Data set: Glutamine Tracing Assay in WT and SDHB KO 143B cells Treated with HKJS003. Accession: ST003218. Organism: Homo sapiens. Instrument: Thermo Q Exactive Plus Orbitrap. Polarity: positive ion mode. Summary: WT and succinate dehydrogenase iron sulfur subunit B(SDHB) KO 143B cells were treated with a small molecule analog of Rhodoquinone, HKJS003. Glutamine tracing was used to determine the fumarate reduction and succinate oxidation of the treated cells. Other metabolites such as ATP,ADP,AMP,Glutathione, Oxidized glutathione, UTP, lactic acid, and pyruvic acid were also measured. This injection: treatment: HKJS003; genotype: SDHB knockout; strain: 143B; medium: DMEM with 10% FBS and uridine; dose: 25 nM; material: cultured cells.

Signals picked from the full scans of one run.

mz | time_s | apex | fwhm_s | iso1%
133.101 | 828 | 2.4e4 | 33 | -
96.081 | 830 | 3.9e5 | 131 | -
158.137 | 830 | 5.0e4 | 164 | -
192.175 | 830 | 3.3e4 | 96 | -
228.171 | 830 | 2.9e4 | 20 | -
219.983 | 830 | 2.4e4 | 15 | -
160.097 | 830 | 2.3e4 | 17 | -
351.938 | 830 | 2.2e4 | 20 | -
118.082 | 831 | 5.1e4 | 15 | -
400.244 | 831 | 3.4e4 | 48 | -
213.112 | 831 | 2.4e4 | 17 | -
184.133 | 833 | 3.5e4 | 64 | -
183.169 | 833 | 2.8e4 | 16 | -
289.274 | 833 | 2.6e4 | 55 | -
377.229 | 833 | 2.4e4 | 10 | -
198.149 | 833 | 2.3e4 | 13 | -
225.149 | 833 | 2.3e4 | 15 | -
198.113 | 834 | 3.6e4 | 35 | -
123.092 | 834 | 3.0e4 | 28 | -
122.081 | 834 | 2.4e4 | 15 | -
169.123 | 836 | 2.4e4 | 12 | -
118.082 | 837 | 5.3e4 | 20 | -
111.021 | 837 | 4.1e4 | 30 | -
130.155 | 837 | 3.9e4 | 20 | -
74.118 | 837 | 3.6e4 | 252 | -
91.055 | 839 | 6.6e4 | 28 | -
87.094 | 839 | 3.1e4 | 49 | -
285.200 | 839 | 2.8e4 | 38 | -
230.139 | 839 | 2.4e4 | 10 | -
248.237 | 839 | 2.4e4 | 15 | -
169.170 | 839 | 2.3e4 | 12 | -
78.956 | 840 | 3.8e4 | 91 | -
238.953 | 840 | 3.1e4 | 51 | -
223.118 | 840 | 3.1e4 | 35 | -
214.099 | 840 | 3.0e4 | 57 | -
300.892 | 840 | 2.8e4 | 16 | -
94.046 | 840 | 2.6e4 | 12 | -
137.984 | 841 | 3.2e4 | 20 | -
125.096 | 841 | 3.0e4 | 28 | -
178.159 | 841 | 2.2e4 | 16 | -
239.201 | 843 | 3.2e4 | 15 | -
268.104 | 843 | 2.8e4 | 23 | -
300.253 | 843 | 2.5e4 | 25 | -
238.228 | 843 | 2.5e4 | 13 | -
171.102 | 844 | 4.2e4 | 84 | -
107.086 | 844 | 3.8e4 | 106 | -
211.169 | 844 | 3.1e4 | 7 | -
142.142 | 844 | 2.8e4 | 7 | -
176.122 | 844 | 2.6e4 | 17 | -
220.206 | 846 | 2.9e4 | 117 | -
103.006 | 846 | 2.8e4 | 36 | -
108.058 | 846 | 2.7e4 | 7 | -
167.082 | 846 | 2.2e4 | 20 | -
222.116 | 847 | 3.6e4 | 30 | -
76.104 | 847 | 2.8e4 | 23 | -
175.090 | 847 | 2.7e4 | 39 | -
142.098 | 847 | 2.6e4 | 55 | -
178.086 | 847 | 2.2e4 | 22 | -
122.060 | 847 | 2.1e4 | 12 | -
105.045 | 849 | 4.4e4 | 158 | -
193.123 | 849 | 2.7e4 | 35 | -
218.984 | 849 | 2.4e4 | 13 | -
95.050 | 849 | 2.4e4 | 9 | -
151.076 | 849 | 2.1e4 | 10 | -
127.123 | 850 | 3.5e4 | 58 | -
242.999 | 850 | 3.1e4 | 19 | -
274.994 | 850 | 2.3e4 | 16 | -
354.036 | 850 | 2.2e4 | 9 | -
225.185 | 852 | 3.4e4 | 46 | -
132.166 | 852 | 3.4e4 | 59 | -
454.870 | 852 | 3.3e4 | 42 | -
123.092 | 852 | 2.7e4 | 17 | -
169.097 | 852 | 2.2e4 | 20 | -
333.300 | 852 | 2.1e4 | 12 | -
109.065 | 853 | 3.1e4 | 9 | -
272.222 | 853 | 2.9e4 | 41 | -
163.033 | 853 | 2.7e4 | 10 | -
212.085 | 853 | 2.1e4 | 16 | -
198.124 | 855 | 2.8e4 | 17 | -
201.160 | 855 | 2.5e4 | 22 | -
375.014 | 855 | 2.3e4 | 9 | -
118.082 | 856 | 6.3e4 | 30 | -
167.093 | 856 | 2.7e4 | 22 | -
167.118 | 857 | 4.1e4 | 112 | -
183.138 | 857 | 3.0e4 | 41 | -
383.218 | 857 | 2.9e4 | 29 | -
130.163 | 859 | 5.0e4 | 70 | -
96.056 | 859 | 2.9e4 | 12 | -
389.346 | 859 | 2.6e4 | 20 | -
131.082 | 859 | 2.3e4 | 13 | -
212.033 | 859 | 2.2e4 | 12 | -
117.139 | 860 | 3.7e4 | 67 | -
150.027 | 860 | 3.6e4 | 68 | -
133.080 | 860 | 3.2e4 | 36 | -
166.098 | 860 | 3.1e4 | 25 | -
160.133 | 860 | 2.8e4 | 26 | -
198.113 | 860 | 2.7e4 | 15 | -
398.265 | 862 | 3.0e4 | 16 | -
100.040 | 862 | 3.0e4 | 44 | -
170.154 | 862 | 2.8e4 | 12 | -
238.228 | 862 | 2.5e4 | 10 | -
228.171 | 862 | 2.4e4 | 15 | -
214.981 | 862 | 2.2e4 | 10 | -
200.201 | 862 | 2.2e4 | 19 | -
74.095 | 865 | 1.6e5 | 16 | -
163.075 | 865 | 3.9e4 | 117 | -
87.094 | 865 | 2.8e4 | 22 | -
89.073 | 866 | 4.2e4 | 169 | -
75.103 | 866 | 4.0e4 | 19 | -
214.099 | 866 | 3.2e4 | 25 | -
238.953 | 866 | 2.8e4 | 10 | -
160.097 | 868 | 3.5e4 | 35 | -
475.957 | 868 | 2.8e4 | 59 | -
236.899 | 868 | 2.5e4 | 16 | -
248.237 | 868 | 2.4e4 | 20 | -
400.244 | 869 | 3.2e4 | 12 | -
614.484 | 869 | 2.3e4 | 16 | -
105.070 | 870 | 3.3e4 | 35 | -
180.045 | 870 | 3.2e4 | 45 | -
300.892 | 870 | 3.0e4 | 12 | -
178.159 | 872 | 2.8e4 | 10 | -
103.006 | 872 | 2.6e4 | 23 | -
351.937 | 872 | 2.4e4 | 19 | -
130.098 | 873 | 4.2e4 | 25 | -
240.143 | 873 | 3.2e4 | 122 | -
102.067 | 873 | 2.8e4 | 9 | -
117.067 | 873 | 2.5e4 | 13 | -
108.057 | 873 | 2.4e4 | 9 | -
137.984 | 875 | 3.1e4 | 23 | -
216.123 | 875 | 2.5e4 | 16 | -
289.274 | 875 | 2.5e4 | 16 | -
184.986 | 875 | 2.4e4 | 30 | -
118.092 | 875 | 2.3e4 | 25 | -
118.082 | 876 | 5.6e4 | 39 | -
158.081 | 876 | 3.7e4 | 81 | -
161.096 | 876 | 3.2e4 | 93 | -
526.432 | 876 | 2.9e4 | 52 | -
610.185 | 876 | 2.7e4 | 48 | -
230.139 | 876 | 2.6e4 | 10 | -
122.081 | 876 | 2.6e4 | 13 | -
183.169 | 876 | 2.4e4 | 7 | -
212.085 | 876 | 2.3e4 | 12 | -
335.090 | 878 | 3.5e4 | 23 | -
313.176 | 878 | 3.4e4 | 120 | -
210.149 | 878 | 2.4e4 | 28 | -
185.184 | 879 | 3.6e4 | 109 | -
285.200 | 879 | 3.1e4 | 41 | -
268.104 | 879 | 2.9e4 | 46 | -
199.170 | 879 | 2.7e4 | 13 | -
342.300 | 879 | 2.2e4 | 20 | -
222.116 | 881 | 3.9e4 | 13 | -
100.040 | 881 | 2.8e4 | 15 | -
300.254 | 881 | 2.7e4 | 12 | -
155.082 | 881 | 2.2e4 | 16 | -
130.164 | 882 | 5.4e4 | 80 | -
429.279 | 882 | 3.7e4 | 109 | -
225.185 | 882 | 3.4e4 | 67 | -
129.055 | 882 | 2.9e4 | 26 | -
171.157 | 882 | 2.8e4 | 49 | -
165.071 | 882 | 2.6e4 | 17 | -
311.295 | 882 | 2.5e4 | 38 | -
154.913 | 882 | 2.4e4 | 46 | -
185.984 | 884 | 4.2e4 | 46 | -
76.104 | 884 | 2.3e4 | 13 | -
182.154 | 884 | 2.0e4 | 22 | -
118.091 | 885 | 5.9e4 | 80 | -
125.096 | 885 | 3.5e4 | 35 | -
162.091 | 885 | 2.7e4 | 10 | -
102.067 | 885 | 2.2e4 | 10 | -
172.112 | 886 | 3.1e4 | 29 | -
141.066 | 886 | 2.2e4 | 13 | -
150.128 | 888 | 2.9e4 | 22 | -
201.160 | 889 | 3.1e4 | 32 | -
198.149 | 889 | 2.7e4 | 13 | -
151.076 | 889 | 2.2e4 | 22 | -
138.103 | 891 | 3.6e4 | 151 | -
400.244 | 891 | 3.3e4 | 15 | -
78.956 | 891 | 2.0e4 | 13 | -
118.082 | 892 | 5.7e4 | 46 | -
130.154 | 892 | 5.3e4 | 93 | -
172.146 | 892 | 3.2e4 | 102 | -
159.100 | 894 | 3.3e4 | 38 | -
131.156 | 895 | 3.2e4 | 28 | -
164.144 | 895 | 2.9e4 | 12 | -
200.201 | 895 | 2.5e4 | 19 | -
222.962 | 897 | 4.3e4 | 78 | -
150.027 | 897 | 3.3e4 | 23 | -
196.170 | 897 | 2.7e4 | 17 | -
111.044 | 897 | 2.4e4 | 22 | -
239.164 | 897 | 2.2e4 | 9 | -
216.123 | 898 | 2.8e4 | 15 | -
156.988 | 898 | 2.0e4 | 10 | -
97.085 | 899 | 3.1e4 | 10 | -
175.090 | 899 | 2.8e4 | 28 | -
120.056 | 899 | 2.2e4 | 17 | -
344.228 | 899 | 2.1e4 | 17 | -
106.053 | 902 | 3.9e4 | 64 | -
180.045 | 902 | 2.6e4 | 12 | -
223.118 | 902 | 2.5e4 | 16 | -
212.085 | 902 | 2.3e4 | 10 | -
